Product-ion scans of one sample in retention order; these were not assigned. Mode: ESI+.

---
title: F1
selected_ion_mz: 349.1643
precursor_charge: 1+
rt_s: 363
ions:
  107.085: 104
  119.085: 73
  121.101: 101
  123.080: 72
  133.101: 83
  145.101: 91
  147.080: 72
  157.101: 95
  159.117: 94
  169.101: 76
  171.117: 88
  183.116: 93
  185.132: 71
  187.112: 125
  197.133: 107
  201.091: 76
  211.147: 96
  215.107: 82
  225.127: 87
  227.143: 70
  229.122: 112
  239.143: 74
  241.158: 80
  243.138: 147
  257.154: 161
  267.138: 112
  271.133: 85
  285.148: 229
  285.185: 73
  289.144: 121
  303.158: 209
  313.142: 145
  313.179: 118
  331.153: 343
  331.190: 117
  349.163: 1000

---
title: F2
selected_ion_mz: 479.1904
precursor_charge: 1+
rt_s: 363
ions:
  93.070: 70
  95.086: 125
  97.065: 142
  109.065: 71
  114.091: 142
  119.085: 166
  121.101: 69
  123.080: 119
  133.101: 133
  135.081: 72
  137.060: 64
  137.096: 77
  145.102: 118
  147.080: 69
  155.107: 153
  159.081: 78
  173.096: 158
  175.112: 77
  183.118: 70
  185.096: 73
  199.111: 156
  211.112: 163
  229.122: 76
  241.204: 176
  255.139: 109
  267.139: 75
  307.170: 68
  309.148: 69
  325.180: 65
  397.160: 100
  406.232: 67
  415.174: 145
  447.347: 171
  461.172: 215
  461.256: 74
  479.185: 1000

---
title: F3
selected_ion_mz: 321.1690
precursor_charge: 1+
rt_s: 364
ions:
  95.086: 99
  107.086: 115
  109.065: 97
  119.086: 103
  121.101: 93
  133.101: 126
  145.101: 157
  157.101: 134
  159.117: 146
  161.096: 132
  171.117: 126
  173.096: 114
  173.133: 151
  197.132: 91
  201.091: 89
  201.127: 105
  203.106: 108
  213.127: 99
  215.128: 112
  215.144: 88
  217.122: 97
  229.097: 102
  229.122: 148
  229.159: 99
  243.138: 96
  247.133: 101
  257.116: 122
  257.153: 222
  261.148: 114
  275.129: 116
  275.164: 195
  285.148: 188
  303.121: 160
  303.159: 340
  304.227: 113
  321.168: 1000

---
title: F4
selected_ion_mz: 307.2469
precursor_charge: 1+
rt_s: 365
ions:
  81.070: 367
  95.086: 481
  105.070: 472
  107.085: 368
  109.065: 420
  119.085: 601
  123.081: 371
  133.100: 478
  135.080: 358
  143.086: 339
  145.101: 629
  145.122: 1000
  149.096: 382
  157.101: 547
  159.117: 525
  161.096: 400
  171.117: 362
  173.132: 543
  185.132: 488
  187.112: 445
  193.159: 506
  197.132: 445
  201.090: 360
  201.126: 668
  215.107: 352
  215.143: 465
  221.153: 948
  225.127: 441
  229.122: 453
  243.137: 950
  247.133: 518
  261.149: 730
  271.132: 402
  275.126: 435
  289.143: 964
  289.179: 654

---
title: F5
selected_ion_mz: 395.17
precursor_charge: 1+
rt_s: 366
ions:
  93.070: 140
  107.086: 134
  119.086: 133
  133.101: 146
  145.101: 183
  157.101: 149
  159.117: 163
  161.096: 153
  171.116: 189
  187.112: 174
  203.106: 156
  229.122: 185
  243.138: 172
  257.118: 157
  257.153: 151
  267.137: 149
  271.132: 220
  285.148: 256
  287.164: 151
  289.143: 181
  299.127: 176
  299.164: 167
  303.158: 195
  313.142: 255
  313.179: 133
  317.138: 223
  331.153: 376
  335.148: 149
  341.173: 147
  349.165: 186
  359.148: 357
  359.186: 193
  363.139: 157
  377.157: 470
  377.197: 142
  395.167: 1000

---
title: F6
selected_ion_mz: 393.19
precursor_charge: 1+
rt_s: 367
ions:
  81.070: 124
  107.085: 156
  109.065: 151
  114.091: 163
  119.085: 154
  135.080: 117
  143.118: 198
  145.101: 134
  157.101: 138
  159.117: 121
  171.117: 170
  175.111: 135
  213.127: 140
  227.106: 137
  229.122: 130
  241.122: 127
  255.137: 172
  269.153: 187
  283.133: 155
  283.168: 185
  287.127: 144
  297.148: 121
  301.142: 185
  311.163: 202
  315.158: 126
  329.141: 252
  329.169: 233
  331.151: 159
  333.170: 118
  347.148: 197
  347.185: 118
  357.133: 145
  357.172: 274
  375.139: 318
  375.182: 371
  393.190: 1000

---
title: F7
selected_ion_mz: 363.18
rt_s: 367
ions:
  101.059: 81
  117.055: 422
  119.085: 87
  145.101: 80
  157.101: 86
  171.117: 101
  173.096: 86
  183.116: 97
  185.132: 86
  187.112: 81
  197.132: 90
  199.111: 102
  211.111: 89
  211.148: 83
  215.107: 86
  225.127: 89
  229.123: 92
  239.143: 86
  243.138: 105
  244.162: 98
  257.117: 83
  257.153: 113
  267.138: 81
  271.133: 108
  271.167: 110
  281.153: 113
  285.148: 115
  299.127: 144
  299.163: 290
  303.158: 89
  317.138: 150
  317.174: 127
  327.159: 226
  345.132: 175
  345.169: 383
  363.179: 1000

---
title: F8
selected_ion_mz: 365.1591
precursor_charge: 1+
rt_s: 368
ions:
  95.049: 112
  107.085: 119
  133.101: 110
  145.101: 117
  157.101: 128
  159.081: 103
  169.101: 117
  171.117: 160
  173.096: 131
  175.111: 104
  187.111: 140
  189.091: 107
  201.128: 113
  203.106: 106
  209.133: 105
  217.122: 115
  231.138: 141
  241.122: 160
  255.138: 201
  257.154: 111
  259.133: 166
  269.116: 103
  273.148: 170
  283.132: 146
  283.168: 111
  287.127: 117
  301.142: 298
  301.179: 193
  305.137: 124
  319.153: 242
  329.137: 232
  329.174: 187
  333.131: 115
  347.148: 397
  347.185: 216
  365.157: 1000

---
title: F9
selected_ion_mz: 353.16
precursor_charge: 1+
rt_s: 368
ions:
  93.070: 167
  107.085: 225
  109.065: 170
  119.085: 166
  123.080: 155
  133.101: 186
  135.080: 164
  145.101: 281
  149.096: 165
  157.101: 219
  159.117: 212
  161.096: 239
  173.096: 259
  173.133: 168
  175.112: 158
  187.112: 190
  189.127: 177
  201.128: 193
  205.122: 161
  215.107: 176
  229.122: 239
  230.141: 268
  243.138: 288
  247.133: 168
  261.148: 227
  271.132: 296
  271.168: 166
  275.127: 175
  289.143: 400
  289.179: 158
  307.153: 274
  317.138: 357
  317.174: 237
  335.148: 669
  335.184: 194
  353.157: 1000

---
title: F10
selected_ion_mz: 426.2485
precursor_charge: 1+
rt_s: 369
ions:
  79.054: 107
  93.070: 84
  94.065: 94
  95.049: 114
  95.085: 79
  96.081: 1000
  97.065: 160
  107.085: 91
  109.065: 99
  114.055: 72
  114.091: 169
  119.086: 89
  153.055: 73
  161.133: 80
  171.116: 87
  184.096: 157
  189.128: 69
  207.138: 69
  213.127: 70
  217.124: 76
  231.138: 151
  249.148: 107
  259.131: 86
  277.143: 138
  285.148: 75
  299.163: 68
  327.158: 102
  331.154: 89
  345.169: 156
  363.181: 110
  373.164: 188
  391.136: 104
  391.178: 291
  408.239: 733
  409.193: 94
  426.252: 481

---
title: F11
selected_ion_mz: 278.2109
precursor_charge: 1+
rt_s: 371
ions:
  79.055: 164
  81.070: 261
  91.054: 214
  93.070: 139
  95.049: 288
  95.086: 207
  97.065: 99
  105.070: 286
  107.085: 111
  109.065: 136
  109.101: 108
  117.070: 169
  119.086: 203
  121.065: 83
  121.101: 96
  123.081: 88
  124.112: 119
  129.070: 156
  131.086: 197
  133.101: 232
  138.128: 83
  143.086: 164
  145.101: 173
  147.116: 87
  150.128: 109
  157.101: 95
  159.117: 162
  173.133: 45
  183.117: 42
  185.133: 243
  202.159: 46
  213.923: 49
  260.173: 56
  260.201: 595
  263.114: 179
  278.211: 1000

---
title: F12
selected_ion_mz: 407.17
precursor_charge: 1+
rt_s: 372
ions:
  96.081: 69
  107.086: 76
  109.065: 81
  119.086: 74
  121.101: 85
  123.080: 72
  133.101: 76
  149.023: 112
  159.117: 73
  171.117: 73
  183.117: 84
  237.128: 69
  241.123: 88
  255.139: 116
  269.153: 98
  283.132: 119
  283.169: 86
  297.148: 99
  297.184: 72
  299.164: 77
  301.143: 82
  311.127: 85
  315.158: 120
  325.143: 100
  325.179: 78
  329.138: 102
  343.154: 182
  343.191: 118
  347.151: 71
  361.163: 146
  371.145: 144
  371.186: 95
  375.142: 93
  389.154: 258
  389.204: 204
  407.167: 1000

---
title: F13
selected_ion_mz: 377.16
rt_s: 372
ions:
  83.049: 124
  105.070: 60
  107.086: 57
  111.044: 85
  129.055: 389
  149.133: 101
  157.101: 59
  167.143: 364
  171.117: 71
  173.096: 61
  183.117: 89
  195.117: 63
  197.132: 75
  225.128: 59
  239.164: 327
  243.138: 65
  253.121: 69
  257.117: 60
  257.154: 74
  267.138: 103
  269.154: 77
  271.132: 80
  271.168: 65
  285.148: 125
  295.169: 62
  313.143: 118
  313.179: 100
  315.158: 69
  317.139: 57
  331.154: 173
  341.138: 94
  341.176: 76
  345.132: 62
  359.148: 201
  359.186: 117
  377.157: 1000

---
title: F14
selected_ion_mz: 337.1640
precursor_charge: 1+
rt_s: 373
ions:
  81.070: 146
  93.070: 140
  107.085: 217
  121.101: 155
  133.102: 153
  135.080: 124
  145.101: 228
  147.117: 132
  149.096: 234
  157.102: 170
  159.117: 165
  161.096: 137
  171.117: 208
  173.096: 132
  173.132: 131
  175.112: 171
  185.132: 139
  189.127: 131
  191.106: 131
  199.112: 128
  201.128: 141
  203.106: 134
  213.128: 159
  217.123: 159
  227.142: 137
  231.138: 268
  245.154: 245
  255.138: 181
  259.132: 213
  273.148: 338
  277.143: 145
  291.159: 238
  301.142: 294
  319.153: 607
  319.191: 182
  337.163: 1000

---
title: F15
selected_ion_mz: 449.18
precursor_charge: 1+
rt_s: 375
ions:
  81.070: 293
  95.086: 589
  107.085: 625
  109.065: 556
  119.086: 616
  133.101: 547
  135.080: 691
  157.101: 587
  161.096: 327
  185.096: 292
  191.107: 291
  195.117: 609
  199.112: 309
  209.132: 284
  239.144: 300
  241.123: 319
  253.122: 310
  279.138: 304
  283.169: 285
  297.147: 321
  301.143: 496
  325.144: 603
  325.179: 291
  339.159: 309
  353.175: 296
  357.170: 288
  367.153: 748
  385.163: 723
  385.204: 418
  403.172: 317
  413.154: 310
  413.199: 577
  417.190: 540
  431.158: 1000
  431.215: 537
  447.347: 635

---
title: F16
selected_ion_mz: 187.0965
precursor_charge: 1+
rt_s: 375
ions:
  81.070: 31
  83.049: 214
  88.022: 56
  95.086: 64
  101.060: 756
  111.044: 1000
  123.080: 34
  129.055: 451
  137.133: 21
  141.091: 65
  145.102: 20
  147.065: 93
  159.117: 25
  169.086: 50
  187.097: 607

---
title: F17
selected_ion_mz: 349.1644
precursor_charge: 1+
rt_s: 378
ions:
  95.085: 76
  107.085: 98
  119.086: 113
  125.096: 84
  133.101: 96
  135.081: 72
  145.101: 85
  157.102: 120
  159.117: 87
  171.117: 104
  173.096: 73
  185.133: 71
  187.112: 86
  197.132: 86
  201.128: 98
  203.107: 71
  211.148: 87
  215.107: 88
  215.143: 72
  225.128: 104
  229.122: 120
  239.143: 85
  243.138: 123
  257.117: 77
  257.154: 154
  267.138: 90
  271.134: 96
  285.148: 227
  285.184: 100
  289.143: 108
  303.159: 219
  313.143: 153
  313.179: 88
  331.153: 339
  331.191: 168
  349.163: 1000

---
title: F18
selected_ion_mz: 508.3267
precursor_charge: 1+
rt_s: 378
ions:
  81.070: 33
  93.070: 36
  95.049: 14
  95.086: 11
  105.070: 14
  107.086: 15
  109.065: 12
  110.096: 499
  119.086: 15
  121.101: 13
  125.059: 11
  133.065: 13
  135.082: 11
  145.101: 12
  151.076: 13
  171.117: 11
  173.096: 13
  197.134: 12
  404.196: 12
  409.200: 13
  416.318: 53
  427.167: 11
  434.326: 92
  437.199: 10
  447.346: 21
  454.295: 17
  455.168: 19
  472.305: 162
  473.222: 19
  490.316: 490
  508.327: 1000

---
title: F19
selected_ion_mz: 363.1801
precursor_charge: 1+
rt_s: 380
ions:
  83.049: 79
  95.085: 106
  107.085: 99
  109.065: 103
  119.086: 117
  133.101: 99
  135.080: 84
  143.085: 94
  145.101: 86
  157.101: 115
  171.117: 104
  183.117: 87
  185.133: 82
  187.112: 81
  199.111: 87
  211.148: 106
  215.106: 83
  225.127: 81
  229.122: 82
  239.143: 112
  241.122: 78
  243.139: 105
  257.117: 90
  257.153: 121
  271.135: 116
  271.168: 129
  281.152: 117
  285.148: 119
  299.127: 94
  299.164: 297
  317.137: 103
  317.175: 205
  327.159: 210
  345.132: 163
  345.170: 338
  363.179: 1000

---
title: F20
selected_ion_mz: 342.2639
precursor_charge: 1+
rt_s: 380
ions:
  79.055: 6
  81.070: 99
  84.081: 57
  95.086: 16
  121.101: 6
  123.117: 238
  139.112: 8
  140.143: 153
  203.128: 19
  289.144: 6
  307.155: 9
  325.165: 7
  342.264: 1000

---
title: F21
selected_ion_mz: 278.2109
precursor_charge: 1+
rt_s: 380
ions:
  79.054: 176
  81.070: 316
  91.054: 317
  93.070: 240
  95.049: 319
  95.086: 261
  96.081: 63
  97.065: 164
  105.070: 380
  107.085: 219
  109.101: 122
  117.070: 200
  119.085: 245
  121.065: 156
  121.101: 154
  123.080: 108
  124.112: 137
  129.070: 178
  131.086: 294
  133.101: 292
  143.086: 232
  145.101: 253
  147.080: 94
  147.117: 113
  150.128: 259
  155.086: 55
  157.101: 140
  159.117: 161
  169.101: 111
  185.132: 337
  201.164: 56
  202.160: 98
  237.107: 105
  260.128: 95
  260.200: 618
  278.211: 1000

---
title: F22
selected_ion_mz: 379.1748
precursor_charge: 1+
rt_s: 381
ions:
  81.070: 95
  105.070: 102
  107.085: 116
  109.065: 108
  119.086: 126
  145.101: 110
  147.080: 133
  157.101: 103
  161.096: 128
  171.116: 133
  173.096: 116
  177.091: 100
  183.117: 103
  185.132: 102
  187.111: 99
  199.111: 126
  213.127: 97
  215.107: 109
  227.107: 117
  241.122: 171
  245.153: 103
  255.137: 199
  269.153: 205
  273.148: 141
  287.127: 126
  287.163: 126
  297.147: 166
  301.143: 105
  315.158: 329
  319.154: 188
  333.169: 194
  343.154: 285
  343.190: 96
  361.165: 409
  362.166: 96
  379.173: 1000

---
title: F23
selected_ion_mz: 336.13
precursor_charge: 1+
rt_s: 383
ions:
  90.995: 21
  93.010: 961
  117.091: 39
  151.052: 1000
  169.063: 65
  185.013: 31
  209.094: 111
  301.143: 24
  318.174: 22
  319.107: 271
  319.153: 47

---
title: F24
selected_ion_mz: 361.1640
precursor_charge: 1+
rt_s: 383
ions:
  95.085: 56
  107.086: 57
  121.101: 59
  123.080: 43
  133.101: 51
  145.101: 51
  159.081: 48
  161.096: 65
  171.117: 47
  185.133: 42
  187.112: 46
  195.117: 42
  197.096: 28
  197.131: 43
  199.111: 54
  213.128: 55
  215.107: 48
  241.122: 61
  251.143: 26
  255.137: 56
  269.153: 85
  283.132: 64
  287.164: 97
  297.148: 126
  297.185: 72
  299.162: 46
  301.145: 43
  315.123: 27
  315.158: 155
  315.194: 30
  317.136: 27
  325.143: 70
  325.180: 54
  343.154: 208
  343.191: 99
  361.163: 1000

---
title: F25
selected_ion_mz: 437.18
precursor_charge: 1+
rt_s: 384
ions:
  93.070: 503
  95.049: 647
  105.070: 531
  107.086: 635
  109.065: 602
  119.086: 597
  123.080: 811
  133.101: 645
  135.080: 677
  137.096: 526
  157.101: 705
  159.117: 561
  161.097: 499
  171.117: 547
  211.112: 552
  215.107: 571
  253.122: 549
  253.157: 534
  267.137: 846
  311.164: 468
  313.143: 520
  327.159: 782
  331.154: 559
  341.174: 591
  355.153: 631
  355.191: 607
  359.147: 639
  373.165: 794
  373.203: 504
  383.186: 550
  391.174: 532
  401.157: 603
  401.196: 747
  405.151: 562
  419.160: 1000
  419.211: 748

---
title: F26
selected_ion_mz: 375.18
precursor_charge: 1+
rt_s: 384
ions:
  95.049: 54
  95.086: 71
  107.085: 84
  109.101: 58
  119.086: 78
  133.101: 64
  145.101: 56
  157.100: 50
  171.117: 37
  173.096: 36
  181.101: 34
  185.133: 36
  197.133: 55
  211.112: 34
  211.148: 54
  237.129: 43
  241.123: 66
  255.138: 35
  265.123: 35
  265.156: 45
  269.153: 79
  283.169: 59
  287.137: 72
  311.128: 34
  311.163: 103
  313.177: 35
  315.159: 68
  329.176: 103
  339.158: 92
  339.195: 42
  343.116: 59
  343.154: 57
  357.132: 85
  357.169: 231
  357.206: 66
  375.179: 1000

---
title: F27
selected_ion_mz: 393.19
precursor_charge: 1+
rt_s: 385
ions:
  95.049: 147
  107.085: 124
  119.086: 123
  123.080: 137
  133.101: 118
  145.101: 125
  157.101: 123
  159.117: 117
  171.117: 144
  185.096: 116
  197.132: 117
  199.111: 125
  201.128: 119
  209.133: 129
  217.122: 127
  225.127: 146
  227.106: 136
  229.123: 119
  241.123: 171
  255.137: 133
  269.153: 155
  283.133: 127
  301.143: 222
  301.179: 167
  311.164: 120
  315.159: 198
  329.138: 191
  329.174: 311
  339.159: 141
  347.149: 140
  347.186: 135
  357.170: 225
  361.163: 116
  375.139: 278
  375.182: 319
  393.189: 1000

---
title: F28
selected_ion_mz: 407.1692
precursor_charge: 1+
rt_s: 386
ions:
  81.070: 90
  83.049: 100
  105.070: 97
  107.086: 94
  109.065: 94
  121.101: 92
  171.117: 97
  183.117: 96
  195.117: 92
  200.896: 85
  209.133: 119
  229.122: 104
  241.123: 105
  255.138: 99
  269.153: 99
  283.133: 103
  283.169: 91
  297.147: 113
  301.142: 97
  315.159: 103
  325.143: 124
  325.179: 102
  329.138: 97
  343.154: 216
  343.190: 119
  345.169: 118
  347.148: 106
  353.175: 107
  361.164: 124
  361.202: 86
  371.145: 150
  371.190: 146
  375.143: 116
  389.152: 259
  389.200: 260
  407.166: 1000

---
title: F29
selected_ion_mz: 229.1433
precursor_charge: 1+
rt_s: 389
ions:
  81.070: 89
  83.086: 57
  85.065: 25
  91.054: 59
  93.070: 41
  95.086: 58
  103.039: 45
  107.085: 30
  109.101: 1000
  111.080: 65
  119.085: 136
  125.096: 26
  137.096: 90
  155.107: 143
  165.092: 45
  173.117: 304
  183.117: 26
  229.143: 586

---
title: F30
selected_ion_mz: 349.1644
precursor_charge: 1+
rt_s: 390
ions:
  95.085: 64
  107.085: 70
  119.086: 93
  121.101: 64
  131.085: 79
  143.085: 72
  145.101: 91
  157.101: 71
  159.117: 85
  171.117: 71
  173.096: 67
  173.132: 71
  183.117: 88
  185.132: 85
  187.112: 69
  197.132: 69
  211.148: 73
  215.107: 67
  225.127: 74
  229.122: 95
  231.138: 70
  239.142: 84
  243.138: 132
  257.154: 118
  267.138: 68
  271.132: 102
  285.148: 212
  285.183: 100
  287.164: 73
  289.144: 78
  303.158: 247
  313.143: 146
  313.178: 113
  331.153: 366
  331.190: 203
  349.162: 1000

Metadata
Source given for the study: environmental samples
MS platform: Q Exactive
Sample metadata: setting: coral reef; material: coral reef seawater dissolved organic matter; extract: PPL solid phase extraction
Study: Coral Reef DOM - HRAMP
